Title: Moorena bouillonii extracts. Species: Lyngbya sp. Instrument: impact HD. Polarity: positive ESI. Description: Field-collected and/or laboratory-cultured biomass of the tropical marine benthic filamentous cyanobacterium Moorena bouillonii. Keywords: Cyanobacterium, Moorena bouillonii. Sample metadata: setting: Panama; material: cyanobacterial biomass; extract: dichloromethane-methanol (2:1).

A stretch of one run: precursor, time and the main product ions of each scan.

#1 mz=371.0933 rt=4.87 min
73.0144 103
91.0269 57
132.9879 47
149.0210 92
167.0347 108
169.0148 72
250.9510 94
265.0024 50
266.9849 415
267.9859 72
268.9638 199
269.9660 64
281.0367 88
283.0219 124
284.9987 999
285.9945 218
286.9946 200
299.0469 366
300.0518 148
301.0536 76
303.0077 84
355.0630 46

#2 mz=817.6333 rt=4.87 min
338.2955 656
339.2995 149
340.3036 20
420.3023 999
421.3051 253
422.3080 39

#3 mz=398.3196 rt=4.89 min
70.0315 14
98.0306 12
102.0623 51
130.0609 16
144.0776 39
156.0796 10
162.0903 71
306.2687 14
324.2793 36
338.2957 999
339.2992 220
340.3017 23
366.2917 369
367.2952 77
368.2993 10
398.3197 26

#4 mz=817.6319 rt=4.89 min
338.2957 716
339.2995 150
340.3035 22
420.3027 999
421.3062 261
422.3091 29

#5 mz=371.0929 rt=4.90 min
73.0135 271
74.0162 47
91.0256 56
132.9923 34
149.0206 127
151.0011 46
167.0338 93
169.0124 37
170.0110 26
225.0254 47
250.9525 68
265.0069 55
266.9852 437
267.9862 94
268.9683 247
269.9680 85
270.9506 53
281.0380 151
283.0173 140
284.0195 70
284.9968 999
285.9973 231
286.9962 113
299.0488 427
300.0492 110
301.0492 28
301.2015 28
303.0105 118
355.0616 116
357.0439 25

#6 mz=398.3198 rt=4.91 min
70.0308 11
98.0308 19
102.0621 60
130.0604 13
144.0772 39
156.0782 19
162.0903 93
306.2696 13
324.2792 43
338.2954 999
339.2987 226
340.3012 28
366.2920 384
367.2952 82
368.2971 14
398.3197 21

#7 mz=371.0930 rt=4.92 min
73.0131 235
74.0144 29
91.0259 64
132.0403 26
149.0219 83
151.0002 39
167.0333 102
169.0140 63
225.0255 79
250.9539 33
265.0033 66
266.0072 26
266.9845 316
267.9866 101
268.9664 349
269.9678 48
270.9595 41
281.0387 130
282.0364 37
283.0197 79
284.0193 34
284.9965 999
285.9980 175
286.9978 134
287.9967 27
299.0487 367
300.0495 99
301.0487 34
303.0092 83
355.0595 66

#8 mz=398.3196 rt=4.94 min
98.0301 21
102.0624 45
130.0618 12
144.0773 41
156.0780 12
162.0903 75
324.2790 40
338.2955 999
339.2987 216
340.3029 26
366.2916 351
367.2947 70
398.3177 21

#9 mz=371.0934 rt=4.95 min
73.0133 245
74.0163 26
91.0279 88
147.0414 39
149.0213 105
167.0333 91
169.0159 53
250.9508 48
265.0082 44
266.9855 450
267.9856 84
268.9659 218
269.9708 42
270.9589 70
281.0371 129
282.0387 55
283.0168 82
284.9977 999
285.9966 228
286.9972 138
299.0495 328
300.0506 90
303.0100 96
355.0615 103
356.0575 29

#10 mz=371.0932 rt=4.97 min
73.0138 191
74.0127 27
91.0257 77
132.0407 47
133.0754 31
149.0210 54
151.0009 31
167.0343 92
225.0271 31
250.9562 29
265.0031 31
266.9840 412
267.9906 122
268.9646 364
269.9650 82
270.9623 32
281.0385 129
282.0466 29
283.0196 95
284.9967 999
285.9964 195
286.9966 104
299.0511 458
300.0514 108
301.0462 67
303.0099 74
304.0114 33
305.0064 36
355.0570 76
369.2816 33

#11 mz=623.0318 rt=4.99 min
269.9235 45
289.9312 64
290.9156 43
331.9442 121
351.9507 79
353.9471 44
373.9557 40
393.9633 196
395.9594 39
413.9693 126
415.9667 143
455.9821 207
457.9771 56
475.9890 194
477.9852 368
478.9825 39
540.0035 925
541.0064 91
558.0151 295
623.0317 999

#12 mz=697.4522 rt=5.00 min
164.9017 17
251.1223 16
311.2848 17
441.2076 114
442.2044 26
497.3039 117
695.4360 24
697.4517 999

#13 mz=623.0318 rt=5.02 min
269.9228 45
287.9349 37
289.9304 67
290.9144 36
329.9482 41
331.9437 91
351.9514 79
353.9474 46
373.9576 47
393.9639 199
413.9712 118
415.9675 125
455.9820 176
457.9778 56
475.9891 200
477.9854 323
478.9831 42
540.0038 880
541.0074 101
558.0149 282
623.0320 999

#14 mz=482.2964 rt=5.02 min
143.0726 22
350.2935 17
364.3124 729
365.3167 184
366.3172 15
400.2908 999
401.2933 244
402.2899 338
403.2895 63
446.3174 117
447.3199 31
482.2928 41

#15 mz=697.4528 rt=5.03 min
311.2853 41
313.2650 19
441.2046 126
442.2073 31
497.3092 71
498.3134 46
697.4524 999

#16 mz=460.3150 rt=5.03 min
102.0632 26
121.0749 35
130.0619 52
137.0719 25
144.0776 34
156.0828 26
162.0903 194
225.0283 39
299.0474 55
350.2955 101
364.3120 999
365.3164 322
386.2750 59
392.3094 342
393.3124 81
400.2903 952
401.2930 363
402.2870 276
403.2917 52
417.2541 24
424.3321 29
428.2886 377
429.2885 132
430.2833 171
431.2914 42
460.3123 81

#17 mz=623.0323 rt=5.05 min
269.9224 42
289.9304 63
290.9161 46
291.9265 37
329.9472 38
331.9433 115
333.9406 39
351.9510 84
353.9467 53
373.9553 43
393.9639 202
395.9589 39
413.9701 140
415.9671 115
455.9831 166
457.9767 56
475.9891 215
477.9852 328
540.0034 905
541.0057 98
558.0147 297
623.0319 999

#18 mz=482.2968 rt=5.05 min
143.0706 11
364.3127 999
365.3160 255
366.3197 29
400.2908 731
401.2940 206
402.2882 233
403.2906 46
446.3182 150
447.3216 33
482.2966 39

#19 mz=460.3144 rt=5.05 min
70.0329 13
102.0626 64
130.0592 34
131.0444 19
143.0701 11
144.0777 59
162.0895 135
163.0944 17
184.0790 11
223.0465 11
330.2407 10
350.2964 38
364.3119 999
365.3168 221
366.3181 25
386.2764 36
392.3084 386
393.3128 89
394.3183 16
400.2906 745
401.2934 225
402.2877 271
403.2891 39
424.3353 35
428.2864 309
429.2903 106
430.2851 99
431.2904 16
460.3124 65

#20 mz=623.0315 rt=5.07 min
289.9319 61
290.9151 43
291.9266 35
329.9479 45
331.9436 114
333.9416 36
351.9509 75
353.9465 38
373.9574 40
393.9635 200
413.9705 131
415.9666 121
455.9828 167
457.9792 60
475.9900 200
477.9852 328
540.0042 902
541.0074 97
558.0164 290
623.0317 999

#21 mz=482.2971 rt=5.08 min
364.3125 999
365.3157 253
366.3193 25
400.2907 378
401.2943 108
402.2893 115
403.2927 19
446.3191 162
447.3209 47
482.2976 22

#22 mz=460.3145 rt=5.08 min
102.0625 34
130.0604 11
143.0697 11
144.0777 34
162.0896 100
350.2960 31
364.3127 999
365.3162 238
366.3211 26
392.3085 332
393.3124 112
394.3150 12
400.2904 338
401.2934 100
402.2881 127
403.2930 24
424.3395 33
428.2871 141
429.2919 49
430.2857 53
431.2897 13
460.3132 34

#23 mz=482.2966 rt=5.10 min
143.0707 11
364.3125 999
365.3160 266
366.3192 28
400.2904 99
401.2941 24
402.2895 27
446.3181 149
447.3220 45

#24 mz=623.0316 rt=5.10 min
287.9345 42
289.9307 67
329.9483 37
331.9442 104
351.9508 78
353.9476 46
373.9560 46
393.9638 216
413.9713 142
415.9663 129
455.9823 184
457.9784 62
475.9896 199
477.9851 342
478.9825 39
540.0042 901
541.0061 103
558.0147 281
623.0317 999

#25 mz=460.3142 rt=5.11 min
102.0624 42
130.0599 10
143.0694 15
144.0775 29
156.0793 11
162.0898 98
350.2963 19
364.3126 999
365.3156 270
366.3182 35
386.2771 12
392.3090 423
393.3116 102
394.3153 16
400.2910 181
401.2954 53
402.2887 69
403.2909 11
424.3355 26
428.2869 64
429.2910 21
430.2844 23
460.3148 29

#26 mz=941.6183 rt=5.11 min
364.3126 227
365.3166 58
400.2921 34
401.2962 12
402.2904 10
446.3195 999
447.3238 251
448.3248 35
482.2973 297
483.2992 86
484.2931 89
485.3015 20

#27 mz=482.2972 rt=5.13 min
143.0697 14
364.3126 999
365.3162 267
366.3190 32
400.2904 88
401.2948 25
402.2885 30
446.3188 146
447.3216 42

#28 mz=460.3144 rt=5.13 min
102.0626 48
143.0697 21
144.0781 30
162.0906 94
163.0942 10
171.0674 11
350.2971 23
364.3126 999
365.3163 260
366.3190 31
392.3086 392
393.3114 115
394.3135 14
400.2906 212
401.2935 66
402.2875 69
403.2938 11
424.3366 26
428.2860 70
429.2904 24
430.2839 28
460.3148 29

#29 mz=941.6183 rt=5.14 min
364.3130 207
365.3155 45
400.2904 33
401.2952 12
446.3191 999
447.3225 243
448.3281 41
482.2959 316
483.3001 85
484.2968 91
485.2975 25

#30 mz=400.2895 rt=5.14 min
98.0303 19
109.0335 18
113.0557 36
143.0699 47
156.0765 18
364.3136 999
365.3170 192
366.2881 20
366.3218 46
398.4320 25
400.2878 224
